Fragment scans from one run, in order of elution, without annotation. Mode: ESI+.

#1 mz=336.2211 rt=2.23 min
mz,intensity
149.0213,30
245.1546,24
294.1572,37
295.1933,999
295.2834,21
313.2039,52
319.2880,44

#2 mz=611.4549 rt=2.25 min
mz,intensity
184.0732,72
279.2303,33
280.2347,36
295.1942,387
506.3609,59
524.3702,999
551.4332,380
558.4601,81
576.4703,157
594.4794,155

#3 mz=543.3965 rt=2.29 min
mz,intensity
104.1066,102
321.2371,55
328.2095,48
329.2055,74
341.3022,55
447.2101,49
459.2065,42
484.2513,44
506.3619,187
543.4025,999

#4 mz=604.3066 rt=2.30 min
mz,intensity
74.0977,75
88.1138,24
341.3048,24
487.2803,337
507.4450,24
531.2754,60
545.2845,18
546.3499,716
555.3116,25
604.3148,999

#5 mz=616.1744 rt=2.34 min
mz,intensity
311.2476,9
337.2373,13
338.2444,8
498.1478,6
557.1669,112
563.4926,8
599.3116,11
599.5145,19
614.4916,11
616.1758,999

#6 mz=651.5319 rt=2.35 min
mz,intensity
59.0632,113
184.0723,400
185.0760,93
219.1683,35
500.3009,76
633.4150,68
634.3008,60
634.3463,51
634.3853,60
651.5326,999

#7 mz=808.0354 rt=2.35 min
mz,intensity
487.2802,194
543.3433,36
546.3538,999
547.3568,80
808.0329,308

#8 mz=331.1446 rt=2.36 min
mz,intensity
91.0550,106
98.9853,105
149.0223,133
205.0995,221
220.1245,999
235.1471,761
236.1176,157
251.1413,121
314.1460,152
331.1489,951

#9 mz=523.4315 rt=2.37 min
mz,intensity
59.0637,186
235.1473,66
331.1422,55
345.2742,66
403.2124,999
463.2309,104
469.4067,59
487.4105,60
505.4242,364
523.4359,570

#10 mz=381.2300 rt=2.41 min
mz,intensity
321.2108,999

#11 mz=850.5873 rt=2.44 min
mz,intensity
104.1070,9
465.2342,104
487.2795,75
509.2452,9
546.3512,380
568.3386,39
791.4282,13
847.8638,10
850.5845,999

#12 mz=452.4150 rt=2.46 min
mz,intensity
89.0610,144
133.0860,241
151.0975,31
177.1115,76
195.1232,39
239.1497,999
435.3681,493

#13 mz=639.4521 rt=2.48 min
mz,intensity
359.2190,48
394.0894,37
395.0922,34
471.1280,26
526.1835,73
527.1880,149
582.2471,164
583.2510,756
622.3123,101
639.4557,999

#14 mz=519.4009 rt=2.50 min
mz,intensity
239.1629,172
303.2272,32
303.2531,9
466.3801,13
483.3839,11
484.3673,28
501.3920,16
502.3946,7
502.4143,11
519.4031,999

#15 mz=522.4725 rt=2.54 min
mz,intensity
88.1136,400
184.0728,79
379.1039,18
487.3981,29
504.3509,27
504.4066,27
505.4033,13
505.4183,27
520.7814,14
522.4734,999

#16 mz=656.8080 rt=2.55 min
mz,intensity
581.2421,331
582.2451,122
583.2498,326
584.2502,149
637.3035,999
638.3096,117
639.3123,843
640.3133,595
654.3312,149
656.8110,307

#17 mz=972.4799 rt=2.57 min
mz,intensity
581.2422,154
637.3035,999
638.3088,129
654.3312,325
655.3339,42
972.4798,258

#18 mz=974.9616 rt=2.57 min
mz,intensity
581.2425,131
637.3032,999
638.3110,168
639.3081,55
640.3123,33
654.3263,173
655.3281,28
659.2858,751
660.2908,71
974.9577,667

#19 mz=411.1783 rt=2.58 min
mz,intensity
133.0663,454
195.1251,67
196.1219,160
197.1269,186
198.1329,220
309.2078,84
310.2135,126
394.3358,75
394.3611,247
411.1800,999

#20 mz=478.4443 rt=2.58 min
mz,intensity
88.1133,802
476.9223,29
478.4465,999

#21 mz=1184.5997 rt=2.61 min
mz,intensity
119.0862,27
397.2017,54
411.1799,29
531.2738,999
548.3005,116
637.3052,87
654.3325,31
1184.5984,441

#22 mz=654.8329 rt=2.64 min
mz,intensity
337.0240,39
393.0851,40
469.1164,22
525.1790,110
526.1819,82
581.2416,363
582.2446,323
637.3035,692
638.3069,999
654.8309,21

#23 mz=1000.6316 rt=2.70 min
mz,intensity
151.0963,293
347.3172,434
364.3429,999
637.3016,59
938.3548,21
940.6693,27
1000.6356,589

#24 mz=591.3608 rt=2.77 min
mz,intensity
59.0628,414
60.0654,68
119.0861,203
120.0895,96
263.1285,81
339.2534,128
531.2808,164
532.2777,999
555.4487,63
556.4473,82

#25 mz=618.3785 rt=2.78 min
mz,intensity
88.1135,593
531.2749,63
618.3770,999

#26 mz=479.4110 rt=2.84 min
mz,intensity
59.0619,25
88.1134,999
89.1170,227
378.1927,21
396.2189,29
461.3837,24

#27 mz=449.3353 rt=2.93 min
mz,intensity
59.0636,999
88.1160,55
291.2325,48
366.2332,80
403.3517,121
413.3320,42
413.3908,57
431.3518,174
431.3786,43
431.4037,159

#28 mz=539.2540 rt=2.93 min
mz,intensity
107.0521,44
131.0844,59
159.0807,234
175.0137,96
223.1706,41
231.0794,66
483.2000,57
504.4240,65
522.4191,344
539.2555,999

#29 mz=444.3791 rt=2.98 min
mz,intensity
59.0630,402
315.1926,31
324.2266,72
363.3743,28
408.3893,58
408.4039,37
426.3921,79
427.3070,100
427.3768,53
444.3785,999

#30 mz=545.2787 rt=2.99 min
mz,intensity
165.0309,41
183.0415,136
229.0026,308
361.0975,22
379.1034,105
435.1700,999
545.2794,440

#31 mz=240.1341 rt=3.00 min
mz,intensity
85.0413,203
127.0877,553
139.0853,53
155.1060,52
195.1225,55
198.0802,39
198.0993,82
198.1275,59
223.1166,56
240.1347,999

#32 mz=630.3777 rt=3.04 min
mz,intensity
100.1124,150
119.0847,84
133.0638,24
235.1539,14
261.1147,12
263.1268,30
397.2017,50
411.1820,28
531.2736,507
630.3777,999

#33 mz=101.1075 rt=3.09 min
mz,intensity
55.0600,107
56.0599,75
59.0624,407
60.0496,43
83.0914,68
84.0895,96
84.0969,30
101.1092,999

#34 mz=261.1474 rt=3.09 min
mz,intensity
98.9754,999
99.9771,238
139.9997,372
158.9913,126
159.0307,227
160.0043,148
160.0352,184
200.0589,108
219.0688,113
219.1254,255

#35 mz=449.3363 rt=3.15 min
mz,intensity
59.0634,556
104.9922,80
366.2195,37
367.2824,999
389.2638,359
414.3251,30
414.3441,43
431.3144,37
432.3451,36
449.3374,888

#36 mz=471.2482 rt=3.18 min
mz,intensity
127.0170,32
323.2198,55
326.2879,83
327.2902,114
328.2943,999
413.2693,327
436.2899,692
436.3841,96
454.2989,180
454.3138,65

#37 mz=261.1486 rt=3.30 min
mz,intensity
98.9782,999
99.9776,195
140.0029,233
141.0065,200
141.0350,175
158.9957,414
159.0360,252
160.0337,467
201.0690,536
220.0624,187

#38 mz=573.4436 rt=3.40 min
mz,intensity
279.2308,15
295.2226,18
321.2370,21
405.3100,15
423.3257,43
441.3343,39
459.3437,109
555.4427,110
556.3782,15
573.4483,999

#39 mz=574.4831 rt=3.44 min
mz,intensity
277.2172,164
279.2308,142
387.3264,20
460.3512,22
473.3668,77
521.4323,50
539.4463,90
556.4355,28
557.4556,754
574.4749,999

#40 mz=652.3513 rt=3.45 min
mz,intensity
88.1124,174
250.1786,17
261.1165,9
262.1100,11
447.3071,7
548.1402,7
592.3781,13
635.3782,14
650.2481,6
652.3513,999

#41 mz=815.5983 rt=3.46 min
mz,intensity
413.2661,999
425.3222,236
815.5972,486

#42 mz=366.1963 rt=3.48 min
mz,intensity
88.1132,340
195.1235,66
201.0461,103
223.0993,78
279.0963,999
282.1754,44
282.1967,44
331.2576,57
349.2971,93
366.2011,301

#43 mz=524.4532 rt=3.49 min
mz,intensity
89.0571,66
133.0864,48
184.0676,73
283.1757,101
471.4258,69
489.3971,77
489.4337,114
507.2462,57
507.4268,621
524.4584,999

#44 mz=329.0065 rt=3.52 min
mz,intensity
88.1126,71
98.9842,999
174.9912,340
176.9917,116
251.0057,88
252.9948,488
312.1653,117
312.2898,67
312.3259,81
329.0051,860

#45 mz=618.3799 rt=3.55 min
mz,intensity
88.1130,183
228.2716,13
391.2883,8
531.2646,16
559.1608,22
577.2045,6
600.4376,13
601.4875,8
601.5240,11
618.3774,999

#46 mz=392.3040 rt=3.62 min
mz,intensity
57.0727,24
71.0875,37
113.1324,32
149.0239,999
150.0272,507
167.0341,137
168.0378,68
262.1532,23
279.1598,42
280.1631,88

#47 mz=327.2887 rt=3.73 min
mz,intensity
88.1136,241
98.9853,999
152.0615,230
153.0724,155
174.9917,767
215.0265,338
251.0011,656
251.0458,174
309.2742,175
327.2888,364

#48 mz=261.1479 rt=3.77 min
mz,intensity
98.9750,999
99.9809,362
140.0026,374
141.0043,137
159.0335,171
159.9989,103
160.0370,306
177.0725,117
201.0215,127
201.0572,151

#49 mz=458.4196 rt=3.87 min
mz,intensity
88.1131,999
173.0472,40
360.9632,35
381.3382,35
398.2964,490
399.3325,48
409.3358,37
417.2917,74
441.3235,51
458.4183,893

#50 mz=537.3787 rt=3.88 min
mz,intensity
129.0543,106
147.0623,76
239.2358,201
282.0515,70
385.2901,999
403.2880,115
403.3110,514
450.2768,66
477.2092,68
520.4396,118

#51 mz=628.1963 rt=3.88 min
mz,intensity
223.0632,210
266.9985,154
281.0509,168
341.0192,177
355.0698,918
371.0999,999
429.0878,150
445.1180,276
593.1566,115
628.1926,804

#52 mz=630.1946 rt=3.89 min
mz,intensity
223.0627,160
355.0696,293
356.0661,241
357.0693,496
371.1004,328
372.0953,156
373.0981,647
431.0829,134
447.1170,271
630.1937,999

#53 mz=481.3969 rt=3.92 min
mz,intensity
88.1133,512
89.1157,247
90.1175,55
256.9977,55
330.2682,58
380.2413,68
413.2671,179
421.2939,42
446.3724,95
481.3986,999

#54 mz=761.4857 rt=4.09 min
mz,intensity
179.1064,45
219.1745,869
632.3339,19
688.3953,40
744.4546,118
761.4839,999

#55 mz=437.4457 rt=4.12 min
mz,intensity
88.1136,802
149.0234,584
150.0252,227
167.0326,139
279.1599,130
350.3411,196
377.1903,127
392.2866,999
419.3852,95
437.4452,668

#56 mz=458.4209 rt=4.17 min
mz,intensity
88.1133,999
173.0455,54
174.0439,34
285.1699,56
397.2946,92
398.2970,564
399.2461,33
423.3653,41
423.4044,33
458.4201,890

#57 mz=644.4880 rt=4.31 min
mz,intensity
133.0854,32
177.1102,31
265.1573,17
415.2725,13
459.2789,126
538.8729,11
627.4229,20
627.4478,37
627.4863,27
644.4937,999

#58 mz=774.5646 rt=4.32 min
mz,intensity
184.0729,206
756.5485,742
774.5629,999

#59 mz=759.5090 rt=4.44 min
mz,intensity
177.1263,80
184.0747,32
219.1738,500
368.4206,16
369.2480,11
630.3440,14
686.4072,25
699.3638,11
742.4783,117
759.5029,999

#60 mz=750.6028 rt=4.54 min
mz,intensity
184.0728,66
219.1774,20
301.1436,30
413.2681,999
644.2925,75
690.4435,22
690.4645,23

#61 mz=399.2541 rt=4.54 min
mz,intensity
59.0647,48
88.1125,83
199.0702,135
256.9696,65
278.9429,67
299.1637,236
312.2010,47
338.9700,91
381.3257,44
399.2526,999

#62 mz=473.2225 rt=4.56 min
mz,intensity
117.0099,31
147.0203,188
147.1172,38
165.0309,77
210.9911,56
229.0028,76
305.0343,88
361.0968,192
417.1579,999
473.2202,429

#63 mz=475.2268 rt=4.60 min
mz,intensity
147.0205,61
148.1202,31
335.1778,31
361.0949,36
362.0990,52
363.1035,70
417.1597,99
418.1633,234
419.1656,999
475.2278,728

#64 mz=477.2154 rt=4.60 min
mz,intensity
215.1433,102
223.0521,157
243.1754,51
271.2064,180
279.1155,293
305.0345,169
335.1779,568
361.0972,405
417.1605,999
477.2209,71

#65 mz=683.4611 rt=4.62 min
mz,intensity
336.1807,28
509.1847,26
510.1888,110
511.1899,170
566.2494,65
567.2534,161
621.3118,38
622.3124,184
623.3170,999
624.4349,30

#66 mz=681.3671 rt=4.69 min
mz,intensity
223.0526,56
271.2069,68
279.1160,79
335.1785,124
453.1241,119
509.1857,389
565.2487,424
621.3102,999
622.3181,39
681.3743,105

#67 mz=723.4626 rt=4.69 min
mz,intensity
102.1290,850
103.1320,186
509.1867,34
510.1920,58
566.2523,48
621.3102,184
622.3148,999

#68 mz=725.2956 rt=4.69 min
mz,intensity
102.1296,79
103.1329,41
622.3083,31
623.3181,33
624.3264,104
643.2927,999
684.2356,208
725.2939,585

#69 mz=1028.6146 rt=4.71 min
mz,intensity
391.2844,22
509.1860,53
565.2465,97
621.3112,999
638.3380,342
1028.6174,128

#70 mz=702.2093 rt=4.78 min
mz,intensity
184.0733,282
281.0500,110
341.0171,205
355.0683,397
371.1004,400
429.0876,292
445.1181,305
644.2949,230
667.1744,105
702.2125,999

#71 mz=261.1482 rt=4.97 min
mz,intensity
98.9761,999
99.9777,363
139.0057,135
140.0013,570
141.0022,360
141.0365,205
158.9961,321
159.0306,429
159.9930,109
160.0368,334

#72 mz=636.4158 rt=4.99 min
mz,intensity
88.1138,133
253.1938,21
257.1919,39
281.1220,25
337.1622,24
507.1792,22
563.2131,55
563.2374,46
619.2975,959
636.4157,999

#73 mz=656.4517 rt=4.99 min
mz,intensity
119.0862,205
129.0572,36
266.1723,59
371.2799,27
413.2634,57
505.3459,63
597.3914,140
621.4066,29
639.4235,973
656.4563,999

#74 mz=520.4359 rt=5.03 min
mz,intensity
85.1016,33
88.1140,993
102.1283,95
371.0953,74
391.2029,57
502.3691,65
503.2935,54
503.3297,65
503.4041,32
520.4401,999

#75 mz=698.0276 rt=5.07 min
mz,intensity
146.9821,29
514.4601,539
515.4617,545
638.1628,68
638.4501,708
639.4553,999
640.4472,23
698.0250,181

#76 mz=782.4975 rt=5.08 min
mz,intensity
184.0709,18
514.4571,79
617.4124,27
638.4524,181
684.5621,20
697.5255,678
698.5107,16
764.5676,32
782.5036,999

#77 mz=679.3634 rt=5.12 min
mz,intensity
59.0630,47
184.0732,438
185.0769,78
619.1874,18
679.3620,999

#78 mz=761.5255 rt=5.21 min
mz,intensity
184.0735,154
185.0765,59
219.1732,64
664.4702,37
688.4043,29
702.5593,127
703.5618,999
723.5503,44
731.5227,56
761.5320,269

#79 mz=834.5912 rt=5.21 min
mz,intensity
184.0710,370
492.4759,503
649.5256,206
664.4462,309
723.5379,999
771.5039,283
776.5258,988
776.5748,280
816.5701,406
816.6029,447

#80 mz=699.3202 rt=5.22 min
mz,intensity
184.0742,200
370.3409,232
516.4711,335
522.1477,337
601.5104,246
639.1586,999
640.4376,102
640.4523,187
640.4844,288
682.4046,315

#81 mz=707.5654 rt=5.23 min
mz,intensity
494.4908,14
500.4787,6
518.4957,16
524.4993,120
648.4938,266
705.2874,5
707.5674,999

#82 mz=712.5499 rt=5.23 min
mz,intensity
184.0725,338
500.4794,24
518.4996,23
540.4728,221
541.4789,37
653.4724,26
664.4658,320
665.4598,29
701.5571,999
702.5585,123

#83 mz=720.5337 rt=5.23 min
mz,intensity
100.1118,12
184.0724,42
391.2774,10
500.4841,55
518.4949,57
621.3465,32
680.4225,11
690.9960,45
691.5054,13
720.5316,999

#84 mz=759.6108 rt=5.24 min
mz,intensity
184.0731,255
701.5573,999
759.5996,284

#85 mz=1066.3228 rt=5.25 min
mz,intensity
664.4702,168
675.4473,71
707.5628,105
708.5773,93
723.5013,90
723.5429,772
724.5425,527
1004.4776,58
1006.3917,87
1066.3293,999

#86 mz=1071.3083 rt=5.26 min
mz,intensity
664.4760,43
680.3568,23
721.0297,39
723.5557,104
724.5541,20
1009.5340,20
1011.4288,50
1041.4578,19
1050.6652,33
1071.3065,999

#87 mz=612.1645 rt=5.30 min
mz,intensity
207.0320,104
223.0637,234
281.0508,848
297.0826,517
299.0618,80
355.0701,830
371.1020,59
373.0814,79
595.1367,242
612.1632,999

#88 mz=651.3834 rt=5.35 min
mz,intensity
88.1126,62
159.0802,156
215.1444,87
231.0790,52
253.1203,162
261.1085,77
539.2553,120
595.3190,328
595.3493,65
651.3822,999

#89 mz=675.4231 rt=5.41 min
mz,intensity
184.0716,103
615.1755,29
616.2017,9
617.1661,12
617.1911,8
675.4258,999

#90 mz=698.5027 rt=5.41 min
mz,intensity
119.0860,100
533.3510,50
638.1216,45
638.1566,113
638.1757,47
639.4510,39
639.5060,45
653.4201,104
653.4568,74
698.4972,999

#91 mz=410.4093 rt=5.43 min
mz,intensity
59.0623,238
88.1115,96
149.0215,506
150.0276,472
151.0290,319
169.0370,82
323.2146,113
393.2904,999
393.3802,109
410.4107,441

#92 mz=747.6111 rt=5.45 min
mz,intensity
184.0726,419
301.1465,20
560.4847,24
689.5597,925
729.5685,31
747.6034,999

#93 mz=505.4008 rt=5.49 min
mz,intensity
59.0635,292
115.0861,16
149.0211,18
219.1747,58
371.3195,14
404.3611,15
470.3727,63
487.4330,8
505.4040,999

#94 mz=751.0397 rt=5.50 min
mz,intensity
184.0708,484
566.4938,741
567.4999,459
690.4891,382
691.4711,660
691.4962,556
730.5247,485
730.5554,679
751.0287,999
751.0477,419

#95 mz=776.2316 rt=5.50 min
mz,intensity
281.0523,124
355.0699,306
371.1024,326
429.0877,165
445.1196,188
503.1088,117
593.4521,262
717.4456,268
741.1961,133
776.2324,999

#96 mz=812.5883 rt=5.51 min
mz,intensity
184.0729,136
569.4458,28
626.5156,37
627.5201,23
693.4351,28
703.5161,37
752.5175,170
754.5333,999
754.5931,38
812.5806,415

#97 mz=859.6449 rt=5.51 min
mz,intensity
59.0623,97
413.2655,999
469.3273,631
599.5027,41
741.5286,53
753.5253,38
777.5090,58
799.4797,63
799.5313,47
826.6837,64

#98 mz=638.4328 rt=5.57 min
mz,intensity
88.1136,288
223.0508,10
271.2076,9
279.1143,11
335.1770,15
453.1234,19
509.1849,73
565.2462,58
621.3085,377
638.4314,999

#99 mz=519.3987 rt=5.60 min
mz,intensity
129.1045,33
343.1218,32
385.3350,999
385.3675,51
413.2649,53
436.2612,79
519.3925,64

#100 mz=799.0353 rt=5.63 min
mz,intensity
149.0236,278
150.0247,70
184.0721,261
279.1637,76
280.1613,132
391.2817,999
392.2877,764
614.5236,164
756.5406,65
756.5588,104

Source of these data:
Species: Homo sapiens
Treatment: rest
Clinical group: scleroderma, low risk of PAH
Method: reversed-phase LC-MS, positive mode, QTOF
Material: plasma
Project: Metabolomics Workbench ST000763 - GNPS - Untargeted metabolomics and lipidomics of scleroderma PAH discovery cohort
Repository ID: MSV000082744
